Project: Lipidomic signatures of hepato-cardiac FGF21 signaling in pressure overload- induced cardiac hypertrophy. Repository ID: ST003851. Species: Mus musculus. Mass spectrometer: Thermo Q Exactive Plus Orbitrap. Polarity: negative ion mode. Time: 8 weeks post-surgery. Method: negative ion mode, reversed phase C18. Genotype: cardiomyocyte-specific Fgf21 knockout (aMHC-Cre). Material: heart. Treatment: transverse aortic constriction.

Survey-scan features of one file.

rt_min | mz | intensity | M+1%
13.03 | 230.9877 | 7.0e4 | -
13.03 | 321.0182 | 6.0e4 | -
13.05 | 171.8842 | 3.1e5 | -
13.05 | 178.8577 | 1.6e5 | -
13.05 | 1185.7367 | 1.3e5 | -
13.05 | 746.6140 | 1.1e5 | -
13.05 | 293.1791 | 1.1e5 | -
13.05 | 190.8584 | 1.1e5 | -
13.05 | 203.8774 | 8.0e4 | -
13.05 | 197.9056 | 6.6e4 | -
13.05 | 413.0060 | 6.6e4 | -
13.05 | 177.8879 | 6.5e4 | -
13.06 | 308.9980 | 6.2e4 | -
13.08 | 818.6293 | 1.9e5 | 48
13.08 | 218.8774 | 1.0e5 | -
13.08 | 176.8580 | 9.1e4 | -
13.09 | 832.6090 | 3.2e5 | 46
13.09 | 814.6424 | 1.3e5 | -
13.09 | 201.8791 | 1.2e5 | -
13.09 | 210.8479 | 1.0e5 | -
13.09 | 356.9995 | 8.3e4 | -
13.09 | 401.0058 | 6.9e4 | -
13.09 | 543.0465 | 6.6e4 | -
13.09 | 353.2164 | 5.9e4 | -
13.10 | 820.5874 | 1.7e5 | 40
13.10 | 161.9124 | 1.1e5 | -
13.10 | 850.5614 | 9.1e4 | 48
13.10 | 220.9838 | 7.8e4 | -
13.10 | 202.9929 | 7.6e4 | -
13.10 | 879.5963 | 7.5e4 | -
13.10 | 423.0083 | 7.2e4 | -
13.10 | 182.9865 | 7.0e4 | -
13.10 | 643.0409 | 6.8e4 | -
13.10 | 264.9908 | 6.7e4 | -
13.10 | 545.0255 | 6.2e4 | -
13.12 | 667.5640 | 3.6e5 | -
13.12 | 819.6614 | 3.2e5 | 49
13.12 | 872.6404 | 1.8e5 | 57
13.12 | 868.6449 | 1.7e5 | 51
13.12 | 894.6609 | 1.1e5 | -
13.12 | 877.4891 | 9.3e4 | -
13.12 | 828.4864 | 8.8e4 | -
13.13 | 178.8576 | 2.7e5 | -
13.13 | 803.6296 | 6.3e4 | -
13.15 | 473.2828 | 2.6e5 | 35
13.15 | 214.0979 | 6.4e4 | -
13.15 | 301.0115 | 6.2e4 | -
13.18 | 1006.6058 | 3.2e5 | 58
13.18 | 1005.6062 | 2.0e5 | -
13.18 | 925.6634 | 2.0e5 | -
13.18 | 822.6035 | 1.9e5 | -
13.18 | 610.5615 | 1.9e5 | 26
13.18 | 830.6082 | 1.5e5 | -
13.18 | 790.5405 | 1.0e5 | -
13.18 | 854.5923 | 1.0e5 | -
13.18 | 455.0143 | 7.5e4 | -
13.18 | 481.0128 | 7.2e4 | -
13.18 | 391.0025 | 6.9e4 | -
13.18 | 513.0356 | 6.7e4 | -
13.19 | 771.6281 | 4.1e5 | -
13.19 | 747.6093 | 3.7e5 | 29
13.19 | 1141.8442 | 3.3e5 | 104
13.19 | 626.5480 | 2.5e5 | 31
13.19 | 899.6475 | 2.4e5 | 53
13.19 | 150.8883 | 2.2e5 | -
13.19 | 798.6478 | 1.8e5 | -
13.19 | 598.5171 | 1.7e5 | -
13.19 | 735.5817 | 1.6e5 | -
13.19 | 701.5840 | 1.4e5 | -
13.19 | 723.5357 | 1.4e5 | -
13.19 | 934.6558 | 1.4e5 | -
13.19 | 743.5952 | 1.3e5 | -
13.19 | 156.9798 | 1.3e5 | -
13.19 | 160.9727 | 9.8e4 | -
13.19 | 815.5627 | 9.6e4 | -
13.19 | 816.5649 | 8.2e4 | -
13.19 | 191.0816 | 6.7e4 | -
13.22 | 980.5901 | 3.4e5 | 84
13.22 | 979.5917 | 2.3e5 | -
13.22 | 709.6469 | 1.8e5 | 55
13.22 | 718.5752 | 1.2e5 | -
13.22 | 481.3327 | 1.1e5 | -
13.22 | 784.5875 | 9.6e4 | -
13.22 | 760.5830 | 9.3e4 | -
13.22 | 1007.8976 | 8.2e4 | -
13.22 | 245.0042 | 8.2e4 | -
13.22 | 870.6600 | 8.1e4 | -
13.22 | 903.5898 | 8.0e4 | -
13.22 | 774.5455 | 7.7e4 | -
13.22 | 175.0866 | 7.3e4 | -
13.23 | 863.6868 | 1.6e5 | -
13.23 | 353.0247 | 8.9e4 | -
13.23 | 501.0365 | 8.5e4 | -
13.23 | 367.0038 | 8.0e4 | -
13.23 | 230.9872 | 7.9e4 | -
13.23 | 525.0559 | 7.6e4 | -
13.23 | 212.9972 | 7.5e4 | -
13.23 | 591.0476 | 6.8e4 | -
13.23 | 271.0211 | 6.8e4 | -
13.23 | 207.1131 | 6.5e4 | -
13.23 | 675.0473 | 6.2e4 | -
13.23 | 331.0228 | 6.2e4 | -
13.25 | 844.6440 | 1.3e5 | 73
13.25 | 317.0049 | 6.7e4 | -
13.25 | 307.0024 | 6.7e4 | -
13.25 | 232.9840 | 6.5e4 | -
13.26 | 431.0160 | 1.2e5 | -
13.26 | 188.9971 | 9.3e4 | -
13.26 | 851.6138 | 8.7e4 | -
13.26 | 833.6125 | 8.7e4 | -
13.26 | 399.0103 | 8.3e4 | -
13.26 | 413.0257 | 8.2e4 | -
13.26 | 381.0201 | 8.1e4 | -
13.26 | 349.0133 | 8.1e4 | -
13.26 | 212.9974 | 8.0e4 | -
13.26 | 571.0412 | 7.3e4 | -
13.26 | 633.0374 | 7.0e4 | -
13.26 | 206.9879 | 6.9e4 | -
13.26 | 463.0227 | 6.9e4 | -
13.26 | 597.0557 | 6.1e4 | -
13.26 | 164.9957 | 5.9e4 | -
13.28 | 176.8583 | 2.0e5 | -
13.28 | 211.8463 | 7.9e4 | -
13.28 | 477.0379 | 6.8e4 | -
13.28 | 152.8854 | 6.6e4 | -
13.28 | 617.0258 | 6.2e4 | -
13.29 | 883.6922 | 1.9e5 | 54
13.29 | 877.6298 | 1.6e5 | 47
13.29 | 769.6234 | 1.2e5 | 73
13.29 | 854.5029 | 1.0e5 | -
13.29 | 181.8562 | 6.9e4 | -
13.29 | 513.0192 | 6.5e4 | -
13.29 | 577.0321 | 6.3e4 | -
13.30 | 269.0023 | 6.5e4 | -
13.31 | 806.6087 | 2.9e5 | 54
13.31 | 816.5930 | 2.3e5 | 52
13.31 | 872.6178 | 2.1e5 | -
13.31 | 797.6448 | 1.2e5 | -
13.31 | 561.0374 | 8.2e4 | -
13.31 | 531.0267 | 6.4e4 | -
13.31 | 601.0306 | 6.2e4 | -
13.33 | 860.6845 | 2.7e5 | -
13.33 | 1187.7524 | 2.1e5 | 83
13.33 | 164.8880 | 1.7e5 | -
13.33 | 878.5928 | 1.3e5 | -
13.33 | 162.8872 | 1.0e5 | -
13.33 | 161.8883 | 1.0e5 | -
13.33 | 1007.6076 | 9.0e4 | -
13.33 | 447.0278 | 9.0e4 | -
13.33 | 1005.6070 | 7.5e4 | -
13.33 | 619.0211 | 6.8e4 | -
13.33 | 743.6088 | 6.6e4 | -
13.33 | 163.8885 | 6.4e4 | -
13.34 | 315.0078 | 6.6e4 | -
13.35 | 936.6717 | 1.2e5 | 64
13.35 | 333.0185 | 9.1e4 | -
13.35 | 174.9977 | 6.6e4 | -
13.35 | 515.0517 | 6.0e4 | -
13.37 | 910.6562 | 1.3e5 | 42
13.37 | 323.0138 | 1.1e5 | -
13.37 | 245.9033 | 9.2e4 | -
13.37 | 399.0269 | 6.0e4 | -
13.38 | 199.8502 | 2.5e5 | -
13.38 | 201.8582 | 1.8e5 | -
13.38 | 176.8583 | 1.6e5 | -
13.38 | 171.8842 | 1.6e5 | -
13.38 | 258.9008 | 1.1e5 | -
13.38 | 259.0010 | 1.1e5 | -
13.38 | 246.8949 | 9.8e4 | -
13.38 | 332.8560 | 9.6e4 | -
13.38 | 609.0384 | 7.2e4 | -
13.41 | 246.8237 | 4.1e5 | -
13.41 | 244.8229 | 2.9e5 | -
13.41 | 336.8564 | 2.7e5 | -
13.41 | 240.8250 | 2.6e5 | -
13.41 | 855.6778 | 2.1e5 | -
13.41 | 804.5932 | 2.1e5 | -
13.41 | 245.8243 | 1.9e5 | -
13.41 | 333.8567 | 1.9e5 | -
13.41 | 726.5815 | 1.1e5 | -
13.41 | 218.8770 | 1.0e5 | -
13.41 | 198.8636 | 9.1e4 | -
13.42 | 242.9057 | 3.4e5 | -
13.42 | 385.0115 | 6.9e4 | -
13.44 | 845.6487 | 3.0e5 | -
13.44 | 912.6719 | 2.5e5 | -
13.44 | 742.5772 | 8.6e4 | -
13.44 | 533.0427 | 6.9e4 | -
13.44 | 337.2061 | 5.9e4 | -
13.45 | 273.0169 | 9.7e4 | -
13.45 | 230.9881 | 7.8e4 | -
13.45 | 289.0118 | 7.2e4 | -
13.45 | 547.0588 | 6.8e4 | -
13.45 | 641.0449 | 6.6e4 | -
13.45 | 463.0227 | 6.5e4 | -
13.45 | 493.0500 | 6.4e4 | -
13.47 | 886.6558 | 4.0e5 | 55
13.47 | 1383.8741 | 3.4e5 | 74
13.47 | 654.5608 | 3.2e5 | -
13.47 | 247.8923 | 3.1e5 | -
13.47 | 217.8777 | 2.3e5 | -
13.47 | 850.6675 | 1.6e5 | 33
13.47 | 176.8583 | 1.1e5 | -
13.47 | 216.8532 | 9.9e4 | -
13.47 | 417.0174 | 7.6e4 | -
13.47 | 190.8584 | 6.7e4 | -
13.47 | 152.9957 | 6.4e4 | -
13.49 | 201.9400 | 4.1e5 | -
13.49 | 198.9035 | 4.1e5 | -
13.49 | 174.9550 | 9.9e4 | -
13.49 | 249.8919 | 7.6e4 | -
13.49 | 389.0061 | 6.7e4 | -
13.50 | 218.8771 | 9.7e4 | -
13.50 | 615.0464 | 6.1e4 | -
13.51 | 907.6950 | 1.8e5 | 78
13.51 | 888.6831 | 6.9e4 | -
13.53 | 713.6213 | 1.2e5 | 65
13.55 | 835.6483 | 3.7e5 | 52
13.55 | 994.6069 | 2.7e5 | 51
13.55 | 1141.8449 | 2.5e5 | -
13.55 | 725.6424 | 2.1e5 | -
13.55 | 913.6638 | 2.1e5 | -
13.55 | 993.6073 | 1.8e5 | -
13.55 | 748.6129 | 9.7e4 | -
13.55 | 840.6230 | 8.4e4 | -
13.55 | 710.6511 | 7.5e4 | -
13.55 | 308.9982 | 7.0e4 | -
13.55 | 517.0311 | 6.3e4 | -
13.55 | 169.0071 | 6.0e4 | -
13.56 | 785.6573 | 3.3e5 | 58
13.56 | 877.7027 | 1.9e5 | -
13.56 | 197.0023 | 8.2e4 | -
13.56 | 1125.8629 | 8.1e4 | -
13.56 | 1111.8466 | 6.2e4 | -
13.56 | 946.6914 | 6.0e4 | -
13.58 | 637.5896 | 3.5e5 | 41
13.58 | 178.8576 | 2.8e5 | -
13.58 | 824.6175 | 1.3e5 | 63
13.58 | 848.6387 | 1.1e5 | -
13.58 | 723.5363 | 7.5e4 | -
13.58 | 395.0154 | 6.8e4 | -
13.58 | 557.0256 | 6.6e4 | -
13.58 | 431.0160 | 6.0e4 | -
13.59 | 652.5893 | 2.5e5 | -
13.59 | 798.6032 | 2.2e5 | -
13.59 | 654.5802 | 1.6e5 | -
13.59 | 176.8583 | 1.3e5 | -
13.59 | 437.0234 | 9.8e4 | -
13.59 | 751.5673 | 8.3e4 | -
13.59 | 367.0043 | 7.0e4 | -
13.59 | 391.0021 | 6.4e4 | -
13.59 | 643.0410 | 6.3e4 | -
13.59 | 575.0531 | 6.3e4 | -
13.59 | 413.0261 | 6.1e4 | -
13.59 | 509.0442 | 6.1e4 | -
13.61 | 874.6548 | 1.6e5 | 66
13.61 | 539.0345 | 7.0e4 | -
13.63 | 325.1810 | 2.2e5 | -
13.63 | 247.8238 | 6.8e4 | -
13.64 | 1024.7394 | 2.2e5 | 73
13.67 | 710.6316 | 1.9e5 | 64
13.67 | 333.8567 | 1.8e5 | -
13.67 | 727.6214 | 9.7e4 | -
13.67 | 1050.7548 | 8.5e4 | 77
13.68 | 246.8949 | 1.3e5 | -
13.68 | 846.6603 | 1.2e5 | -
13.68 | 332.8560 | 1.0e5 | -
13.70 | 820.6452 | 2.4e5 | 41
13.70 | 176.8583 | 1.4e5 | -
13.70 | 190.8584 | 1.2e5 | -
13.70 | 197.8071 | 7.1e4 | -
13.71 | 242.8234 | 2.0e5 | -
13.71 | 245.8243 | 1.9e5 | -
13.71 | 808.6242 | 1.7e5 | -
13.71 | 786.6029 | 1.6e5 | 41
13.71 | 210.8479 | 1.5e5 | -
13.71 | 221.0242 | 6.2e4 | -
13.73 | 217.8777 | 4.0e5 | -
13.73 | 336.8564 | 2.8e5 | -
13.73 | 684.6157 | 2.8e5 | 44
13.73 | 701.6058 | 1.5e5 | 42
13.73 | 640.5896 | 1.0e5 | -
13.73 | 192.8555 | 8.6e4 | -
13.73 | 173.8813 | 8.3e4 | -
13.73 | 247.8989 | 6.9e4 | -
13.73 | 170.8322 | 6.9e4 | -
13.73 | 197.9056 | 6.2e4 | -
13.74 | 842.6739 | 3.3e5 | 52
13.74 | 171.8842 | 2.4e5 | -
13.74 | 258.9009 | 1.3e5 | -
13.74 | 219.8748 | 1.2e5 | -
13.74 | 197.8514 | 9.4e4 | -
13.74 | 195.8544 | 9.1e4 | -
13.75 | 832.6249 | 2.4e5 | 52
13.75 | 334.8557 | 1.8e5 | -
13.75 | 704.6208 | 1.2e5 | -
13.76 | 1055.7341 | 7.5e4 | -
13.77 | 900.6714 | 1.3e5 | 73
13.79 | 247.8922 | 4.1e5 | -
13.79 | 806.6083 | 3.3e5 | 56
13.79 | 792.5827 | 3.2e5 | 51
13.79 | 836.6186 | 2.2e5 | 53
13.79 | 668.5766 | 1.7e5 | -
13.79 | 962.6878 | 1.4e5 | 64
13.79 | 218.8774 | 1.4e5 | -
13.79 | 1018.7432 | 1.3e5 | -
13.79 | 232.9296 | 8.9e4 | -
13.79 | 403.0216 | 6.6e4 | -
13.79 | 223.0194 | 6.4e4 | -
13.79 | 353.0048 | 6.4e4 | -
13.80 | 199.8502 | 3.0e5 | -
13.80 | 1032.7447 | 6.7e4 | -
13.80 | 595.0226 | 6.5e4 | -
13.81 | 885.7077 | 2.7e5 | 40
13.81 | 152.8854 | 6.5e4 | -
13.83 | 746.6116 | 1.1e5 | 70
13.83 | 601.0312 | 7.8e4 | -
13.83 | 527.0350 | 7.2e4 | -
13.83 | 429.0371 | 6.4e4 | -
13.85 | 849.6639 | 3.8e5 | 46
13.85 | 799.6630 | 1.8e5 | -
13.85 | 758.6080 | 1.6e5 | -
13.85 | 844.5961 | 1.2e5 | -
13.85 | 627.5516 | 8.9e4 | -
13.85 | 236.9954 | 8.6e4 | -
13.85 | 184.0969 | 7.6e4 | -
13.85 | 369.0363 | 7.6e4 | -
13.85 | 1139.8788 | 7.3e4 | 77
13.85 | 315.0078 | 6.8e4 | -
13.85 | 255.0262 | 6.7e4 | -
13.85 | 175.0866 | 6.3e4 | -
13.85 | 247.1087 | 6.0e4 | -
13.85 | 164.9957 | 6.0e4 | -
13.85 | 764.6080 | 5.9e4 | -
13.86 | 799.6733 | 2.7e5 | 80
13.86 | 927.6795 | 2.5e5 | 56
13.86 | 808.6240 | 2.4e5 | 61
13.86 | 1008.7437 | 2.3e5 | 90
13.86 | 1008.6228 | 2.2e5 | 63
13.86 | 800.6650 | 2.0e5 | -
13.86 | 862.6547 | 1.7e5 | 62
13.86 | 210.8478 | 1.6e5 | -
13.86 | 473.2832 | 1.5e5 | -
13.86 | 742.6327 | 1.4e5 | 35
13.86 | 746.6149 | 1.4e5 | 55
13.86 | 1007.6227 | 1.3e5 | -
13.86 | 839.6198 | 1.3e5 | 62
13.86 | 1044.8576 | 9.9e4 | -
13.86 | 212.9972 | 9.6e4 | -
13.86 | 451.0392 | 9.1e4 | -
13.86 | 235.1449 | 8.4e4 | -
13.86 | 463.0228 | 8.1e4 | -
13.86 | 445.0320 | 7.8e4 | -
13.86 | 723.5364 | 7.7e4 | -
13.86 | 695.5047 | 7.2e4 | -
13.86 | 381.0199 | 7.0e4 | -
13.86 | 607.0596 | 6.0e4 | -
13.88 | 1100.7702 | 1.2e5 | 78
13.88 | 1034.7584 | 9.8e4 | -
13.88 | 289.0116 | 6.8e4 | -
13.88 | 812.6190 | 6.6e4 | -
13.88 | 623.0346 | 6.4e4 | -
13.88 | 269.0021 | 6.1e4 | -
13.89 | 749.5885 | 2.1e5 | -
13.89 | 782.6079 | 1.8e5 | 58
13.89 | 563.0335 | 6.1e4 | -
13.91 | 874.6342 | 2.3e5 | 83
13.92 | 1000.7388 | 2.8e5 | 58
13.92 | 163.8885 | 7.0e4 | -
13.92 | 332.9985 | 6.1e4 | -
13.94 | 242.9058 | 3.6e5 | -
13.94 | 888.6714 | 3.0e5 | 44
13.94 | 210.8479 | 2.2e5 | -
13.94 | 176.8584 | 2.1e5 | -
13.94 | 173.1002 | 6.5e4 | -
13.94 | 421.0123 | 6.1e4 | -
13.94 | 915.6898 | 5.9e4 | -
13.95 | 203.9402 | 3.5e5 | -
13.95 | 206.9417 | 3.4e5 | -
13.95 | 200.9393 | 3.0e5 | -
13.95 | 1026.7545 | 2.1e5 | 71
13.95 | 176.8866 | 1.1e5 | -
13.95 | 399.0102 | 6.5e4 | -
13.95 | 665.0442 | 5.9e4 | -
13.97 | 218.8773 | 1.5e5 | -
13.97 | 938.6872 | 1.1e5 | 56
13.97 | 196.8781 | 6.2e4 | -
13.97 | 567.0281 | 6.2e4 | -
13.98 | 1007.7338 | 2.0e5 | -
13.98 | 236.9300 | 1.9e5 | -
13.98 | 698.6313 | 1.2e5 | -
13.98 | 373.0110 | 1.2e5 | -
13.99 | 330.8577 | 2.0e5 | -
13.99 | 1076.7699 | 1.7e5 | 68
13.99 | 826.6347 | 1.7e5 | 54
13.99 | 355.0203 | 1.4e5 | -
13.99 | 620.5998 | 1.2e5 | -
13.99 | 1011.8723 | 1.0e5 | -
13.99 | 497.0247 | 8.2e4 | -
13.99 | 235.9306 | 8.1e4 | -
